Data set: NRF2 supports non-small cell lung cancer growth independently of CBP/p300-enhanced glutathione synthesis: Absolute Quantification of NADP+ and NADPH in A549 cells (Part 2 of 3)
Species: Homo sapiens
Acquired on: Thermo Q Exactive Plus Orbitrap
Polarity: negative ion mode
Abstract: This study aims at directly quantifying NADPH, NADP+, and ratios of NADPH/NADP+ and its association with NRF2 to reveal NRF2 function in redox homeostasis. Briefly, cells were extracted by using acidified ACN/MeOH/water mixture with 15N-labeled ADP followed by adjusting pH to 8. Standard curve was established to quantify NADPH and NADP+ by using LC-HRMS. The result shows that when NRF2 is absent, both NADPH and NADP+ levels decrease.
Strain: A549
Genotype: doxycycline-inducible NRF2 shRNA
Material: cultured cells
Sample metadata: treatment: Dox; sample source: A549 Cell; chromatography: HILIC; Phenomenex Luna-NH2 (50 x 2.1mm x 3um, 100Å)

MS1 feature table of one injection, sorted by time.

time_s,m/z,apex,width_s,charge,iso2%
51,264.971,2.3e5,13,-,-
51,465.018,7.7e4,6,-,-
51,168.078,6.1e4,2,-,-
52,124.002,1.2e6,12,-,-
52,311.169,1.5e5,20,-,-
52,540.971,1.3e5,13,-,-
52,315.983,9.9e4,16,-,-
52,658.957,8.2e4,5,-,-
52,241.146,8.0e4,4,-,-
52,427.965,7.9e4,6,-,-
52,136.992,7.3e4,2,-,-
52,236.166,6.6e4,5,-,-
52,463.308,6.1e4,2,-,-
52,127.007,1.4e5,4,-,-
52,502.949,8.9e4,6,-,-
52,613.003,8.0e4,2,-,-
52,337.975,7.4e4,12,-,-
52,293.012,7.3e4,4,-,-
52,201.117,6.8e4,20,-,-
52,434.948,5.9e4,5,-,-
52,526.000,5.8e4,3,-,-
52,272.013,2.0e5,15,-,-
52,280.985,1.3e5,6,-,-
52,325.185,1.2e5,11,-,-
52,157.054,9.8e4,19,-,-
52,222.000,7.0e4,16,-,-
52,480.287,6.0e4,1,-,-
52,141.030,3.1e5,2,-,-
52,152.003,2.4e5,6,-,-
52,141.034,2.0e5,5,-,-
52,141.054,1.5e5,7,-,-
52,450.981,1.3e5,12,-,-
53,218.964,2.4e5,10,-,-
53,301.011,1.2e5,15,-,-
53,225.100,1.2e5,5,-,-
53,138.988,8.4e4,4,-,-
53,172.081,4.2e5,10,-,-
53,486.960,5.8e4,2,-,-
53,82.954,6.7e4,4,-,-
53,564.932,6.2e4,5,-,-
54,223.032,2.9e5,7,-,-
54,214.145,8.3e4,6,-,-
54,442.936,1.9e5,14,-,-
54,397.987,1.0e5,7,-,-
54,607.000,9.1e4,4,-,-
54,748.957,7.8e4,3,-,-
54,444.951,6.9e4,2,-,-
54,174.997,6.5e4,4,-,-
54,281.108,6.1e4,3,-,-
54,352.946,6.0e4,7,-,-
54,95.981,6.0e4,3,-,-
54,199.171,1.2e5,19,-,-
54,60.020,1.1e5,2,-,-
54,223.006,9.3e4,3,-,-
54,64.007,7.9e4,4,-,-
54,546.974,7.8e4,8,-,-
54,516.951,6.9e4,10,-,-
54,614.987,6.0e4,4,-,-
55,89.025,1.7e6,2,-,-
55,87.009,1.4e6,2,-,-
55,76.970,2.9e5,10,-,-
55,135.046,6.5e4,3,-,-
55,338.969,1.3e5,10,-,-
55,330.943,1.1e5,10,-,-
55,236.185,7.5e4,12,-,-
55,466.954,1.3e5,11,-,-
55,486.975,1.0e5,9,-,-
55,365.267,8.4e4,15,-,-
55,123.057,7.6e4,3,-,-
55,84.991,7.3e4,5,-,-
56,246.981,7.3e5,27,-,-
56,344.958,5.9e5,20,1,-
56,172.081,5.0e5,10,-,-
56,156.985,2.2e5,9,-,-
56,216.995,2.1e5,16,-,-
56,156.985,2.0e5,7,-,-
56,368.977,1.6e5,11,-,-
56,281.249,1.2e5,17,-,-
56,518.980,8.3e4,11,-,-
56,622.916,8.0e4,3,-,-
56,482.928,7.0e4,12,-,-
56,63.993,5.9e4,2,-,-
56,208.096,5.4e5,12,-,-
56,158.995,2.6e5,10,-,-
56,510.923,8.4e4,7,-,-
56,142.015,8.4e4,5,-,-
56,140.994,8.3e4,2,-,-
56,220.000,6.8e4,8,-,-
56,264.953,6.2e4,8,-,-
56,276.943,6.0e4,14,-,-
56,262.955,6.4e5,18,-,-
56,268.117,4.9e5,12,1,-
56,235.182,3.9e5,19,-,-
56,290.099,7.6e4,7,-,-
56,339.200,6.6e4,9,-,-
56,564.932,5.9e4,5,-,-
56,94.981,8.0e5,14,-,-
56,156.997,1.6e5,9,-,-
56,248.940,1.0e5,14,-,-
56,141.044,8.2e4,4,-,-
56,233.155,7.2e4,19,-,-
56,69.010,6.0e4,5,-,-
57,99.007,1.2e6,1,-,-
57,197.029,2.5e5,7,-,-
57,227.139,7.4e4,14,-,-
57,257.047,5.9e4,6,-,-
57,196.984,4.4e5,16,-,-
57,294.961,2.6e5,23,-,-
57,235.084,2.0e5,6,-,-
57,143.991,1.7e5,7,-,-
57,254.091,1.3e5,17,-,-
57,140.982,1.1e5,3,-,-
57,227.202,9.9e4,20,-,-
57,141.193,5.8e4,2,-,-
57,99.007,1.3e6,3,-,-
57,154.038,1.0e5,14,-,-
57,350.120,8.5e4,7,-,-
57,337.237,7.3e4,10,-,-
57,135.046,7.3e4,6,-,-
58,155.002,2.1e5,19,-,-
58,173.108,1.5e5,21,-,-
58,175.996,1.3e5,23,-,-
58,126.997,1.2e5,8,-,-
58,177.023,1.1e5,9,-,-
58,141.041,9.0e4,3,-,-
58,141.051,8.1e4,3,-,-
58,253.075,7.8e4,6,-,-
58,141.034,2.3e5,7,-,-
58,360.933,2.3e5,14,-,-
58,159.993,1.3e5,18,-,-
58,224.993,9.7e4,16,-,-
58,274.060,9.0e4,6,-,-
58,412.958,8.1e4,12,-,-
58,514.303,6.7e4,3,-,-
58,314.981,7.5e5,25,-,-
58,219.007,4.3e5,27,-,-
58,278.929,2.0e5,13,-,-
58,184.088,9.5e4,19,-,-
58,287.986,7.9e4,12,-,-
58,136.992,6.7e4,8,-,-
58,316.978,6.6e4,12,-,-
58,174.989,6.5e4,7,-,-
58,132.013,6.0e4,8,-,-
59,136.937,4.7e5,8,-,-
59,292.946,6.8e4,2,-,-
59,569.335,6.1e4,2,-,-
59,186.104,1.4e6,26,1,-
59,76.970,3.3e5,11,-,-
59,121.030,2.6e5,28,-,-
59,253.021,1.4e5,5,-,-
59,301.167,1.3e5,13,-,-
59,119.017,1.1e5,6,-,-
59,503.006,1.0e5,9,-,-
59,224.120,9.7e4,15,-,-
59,158.073,9.2e4,21,-,-
59,241.146,8.8e4,7,-,-
59,117.002,6.9e4,11,-,-
59,537.344,6.5e4,3,-,-
59,272.089,6.1e4,3,-,-
59,232.979,8.9e5,6,-,-
59,156.945,4.4e5,7,-,-
59,217.014,2.7e5,19,-,-
59,262.990,2.1e5,6,-,-
59,301.096,1.4e5,4,-,-
59,138.988,1.2e5,9,-,-
59,285.047,7.5e4,5,-,-
59,178.985,7.4e4,10,-,-
59,235.954,6.8e4,4,-,-
59,211.065,6.6e4,7,-,-
59,277.036,6.4e4,2,-,-
60,125.098,6.9e5,12,-,-
60,173.958,4.8e5,6,-,-
60,284.268,2.8e5,17,-,-
60,293.002,8.4e4,7,-,-
60,174.060,7.6e4,5,-,-
60,219.999,7.3e4,5,-,-
60,182.046,7.3e4,12,-,-
60,177.964,6.9e4,9,-,-
60,98.972,6.9e4,6,-,-
60,265.075,6.4e4,2,-,-
60,141.013,1.3e6,5,-,-
60,96.977,5.7e5,5,-,-
60,130.051,4.7e5,3,1,-
60,174.954,4.0e5,6,-,-
60,117.056,2.3e5,18,-,-
60,142.124,1.1e5,10,-,-
60,385.008,1.1e5,5,-,-
60,234.976,8.8e4,8,-,-
60,165.020,6.0e4,3,-,-
60,155.947,6.3e5,7,1,-
60,170.073,4.2e5,24,1,-
60,268.182,2.4e5,24,-,-
60,254.961,2.3e5,10,-,-
60,228.151,1.9e5,19,-,-
60,436.976,1.5e5,10,-,-
60,384.951,1.4e5,13,-,-
60,78.966,1.4e5,5,-,-
60,233.979,9.0e4,6,-,-
60,284.091,8.6e4,11,-,-
60,400.925,7.3e4,6,-,-
60,276.145,6.9e4,6,-,-
60,209.099,6.7e4,7,-,-
61,143.021,1.7e6,4,-,-
61,255.233,1.2e6,18,1,-
61,226.135,3.1e5,22,-,-
61,421.002,3.0e5,8,-,-
61,286.974,2.3e5,9,-,-
61,302.948,1.5e5,11,-,-
61,318.979,1.2e5,6,-,-
61,168.103,1.2e5,12,-,-
61,354.973,1.0e5,8,-,-
61,144.974,7.4e4,7,-,-
61,212.120,6.9e4,18,-,-
61,174.962,5.8e4,3,-,-
61,126.906,2.9e5,9,-,-
61,61.021,8.8e4,13,-,-
61,250.992,8.6e4,5,-,-
61,400.982,8.2e4,5,-,-
61,300.107,6.1e4,5,-,-
61,343.224,5.9e4,4,-,-
61,174.002,1.8e5,7,-,-
61,406.987,7.4e4,7,-,-
61,146.028,5.8e4,3,-,-
61,156.986,1.5e5,5,-,-
61,192.067,5.9e4,8,-,-
61,126.101,5.8e4,10,-,-
62,90.028,9.5e5,2,-,-
62,220.945,2.9e5,9,-,-
62,303.006,1.9e5,4,-,-
62,156.985,1.8e5,7,-,-
62,157.065,1.4e5,23,-,-
62,214.145,1.2e5,9,-,-
62,232.966,1.1e5,9,-,-
62,235.018,1.0e5,5,-,-
62,304.964,7.3e4,3,-,-
62,294.982,6.9e4,7,-,-
62,330.956,6.8e4,6,-,-
62,178.934,6.3e4,3,-,-
62,286.081,6.0e4,6,-,-
62,361.011,5.9e4,3,-,-
62,376.985,5.8e4,4,-,-
62,158.995,1.9e5,6,-,-
62,236.976,1.1e5,5,-,-
62,236.919,9.7e4,8,-,-
62,360.977,6.0e4,9,-,-
62,279.008,5.9e4,5,-,-
62,326.966,5.7e4,2,-,-
62,173.086,7.6e5,24,-,-
62,92.928,6.8e5,2,-,-
62,176.929,1.6e5,13,-,-
62,213.056,1.5e5,9,-,-
62,296.953,1.3e5,7,-,-
62,285.994,8.8e4,6,-,-
62,270.935,7.6e4,9,-,-
62,297.153,7.6e4,18,-,-
62,362.982,6.4e4,7,-,-
62,352.938,6.1e4,2,-,-
62,290.099,5.9e4,3,-,-
62,292.042,5.9e4,4,-,-
63,283.265,1.1e6,18,-,-
63,132.982,5.7e5,28,-,-
63,215.138,5.4e5,25,-,-
63,374.993,2.8e5,24,-,-
63,221.002,2.5e5,5,-,-
63,105.046,1.6e5,18,-,-
63,242.166,8.5e4,18,-,-
63,162.961,8.0e4,5,-,-
63,378.991,7.6e4,4,-,-
63,318.922,6.6e4,9,-,-
63,288.990,6.5e4,5,-,-
63,272.970,5.8e4,8,-,-
63,99.007,1.4e6,7,-,-
63,172.096,5.5e5,19,-,-
63,204.971,3.5e5,6,-,-
63,338.999,2.2e5,10,-,-
63,320.914,7.1e4,3,-,-
63,244.963,6.1e4,3,-,-
63,206.986,5.8e4,4,-,-
63,118.970,1.0e6,2,-,-
63,238.911,1.4e5,6,-,-
63,265.996,7.0e4,9,-,-
63,280.945,6.3e4,5,-,-
63,123.057,6.2e4,5,-,-
63,64.007,5.9e4,10,-,-
63,411.020,5.8e4,3,-,-
64,174.095,3.6e5,25,-,-
64,183.993,2.4e5,5,-,-
64,198.104,2.1e5,24,-,-
64,256.996,2.0e5,8,-,-
64,68.996,1.7e5,9,-,-
64,336.945,7.5e4,5,-,-
64,226.013,6.6e4,5,-,-
64,73.030,4.6e5,5,-,-
64,210.039,2.9e5,6,-,-
64,262.120,2.7e5,6,-,-
64,211.020,1.7e5,3,-,-
64,222.937,1.5e5,5,-,-
64,268.902,8.4e4,4,-,-
64,158.962,7.9e4,5,-,-
64,358.962,7.4e4,5,-,-
64,294.934,6.4e4,3,-,-
64,96.970,5.7e4,2,-,-
64,247.014,6.6e5,5,1,-
64,130.051,5.7e5,8,-,-
64,172.081,5.0e5,10,-,-
64,172.082,4.3e5,8,-,-
64,253.031,3.4e5,5,-,-
64,201.038,3.2e5,4,-,-
64,129.017,3.0e5,5,-,-
64,156.965,2.7e5,5,-,-
64,119.947,2.6e5,4,-,-
64,113.022,2.3e5,6,-,-
64,280.979,2.2e5,7,-,-
64,238.969,2.0e5,6,-,-
64,320.971,1.2e5,6,-,-
64,329.017,1.1e5,6,-,-
64,121.944,1.1e5,8,-,-
64,196.900,8.3e4,4,-,-
64,180.927,8.3e4,4,-,-
64,84.991,8.1e4,9,-,-
65,135.971,9.2e5,14,-,-
65,198.976,4.4e5,5,-,-
65,187.002,3.8e5,5,-,-
65,286.912,3.6e5,3,-,-
65,146.966,3.5e5,3,-,-
65,254.942,1.4e5,4,-,-
65,150.018,1.3e5,6,-,-
65,292.892,1.1e5,4,-,-
65,372.939,9.8e4,4,-,-
65,239.015,9.2e4,5,-,-
65,278.961,7.9e4,5,-,-
65,141.036,7.6e4,6,-,-
65,76.959,7.5e4,5,-,-
65,129.046,7.1e4,22,-,-
65,269.005,6.9e4,5,-,-
65,254.101,6.6e4,16,-,-
65,184.977,6.6e4,4,-,-
65,214.950,6.0e4,4,-,-
65,108.902,5.4e5,2,-,-
65,282.976,8.9e4,7,-,-
65,213.013,8.0e4,2,-,-
65,234.922,7.9e4,4,-,-
65,240.965,7.8e4,5,-,-
65,186.993,5.9e4,4,-,-
65,98.949,5.7e4,15,-,-
65,141.013,5.0e5,3,-,-
65,356.965,1.6e5,6,-,-
65,145.077,8.6e4,7,-,-
65,172.986,8.0e4,6,-,-
65,196.952,6.5e4,5,-,-
66,142.975,1.5e6,2,-,-
66,157.012,6.6e5,7,-,-
66,274.962,4.1e5,5,-,-
66,71.014,3.3e5,8,-,-
66,132.947,3.1e5,6,-,-
66,103.040,1.6e5,13,-,-
66,200.973,1.5e5,6,-,-
66,276.959,1.4e5,4,-,-
66,162.957,1.3e5,5,-,-
66,258.931,7.3e4,3,-,-
66,263.123,6.7e4,3,-,-
66,438.969,6.4e4,4,-,-
66,234.981,6.0e4,3,-,-
66,63.993,5.9e4,3,-,-
66,131.062,1.5e5,20,-,-
66,134.944,1.3e5,6,-,-
66,72.993,1.0e5,6,-,-
66,135.029,8.7e4,4,-,-
66,290.936,8.1e4,6,-,-
66,214.867,8.0e4,3,-,-
66,228.986,6.9e4,3,-,-
66,296.927,6.3e4,4,-,-
66,312.901,6.3e4,4,-,-
66,172.103,5.9e4,2,-,-
66,185.994,2.1e5,6,-,-
66,172.098,1.7e5,7,-,-
66,74.962,1.5e5,5,-,-
66,152.946,8.2e4,6,-,-
66,83.963,7.7e4,5,-,-
66,214.924,7.3e4,3,-,-
66,159.949,6.2e4,4,-,-
66,164.954,5.9e4,5,-,-
66,118.970,1.6e6,5,-,-
66,102.957,1.3e6,4,-,-
66,110.899,1.0e6,2,-,-
66,146.983,9.9e5,5,-,-
66,232.925,8.2e5,3,-,-
66,148.980,3.0e5,6,-,-
66,150.948,2.5e5,5,-,-
66,250.917,2.2e5,4,-,-
66,222.970,1.9e5,4,-,-
66,235.954,1.4e5,3,-,-
66,300.965,1.4e5,12,-,-
66,232.998,1.3e5,6,-,-
66,266.963,1.1e5,4,-,-
66,206.981,1.1e5,7,-,-
66,234.887,1.1e5,3,-,-
66,256.935,1.0e5,5,-,-
66,342.949,8.2e4,3,-,-
66,89.030,7.9e4,6,-,-
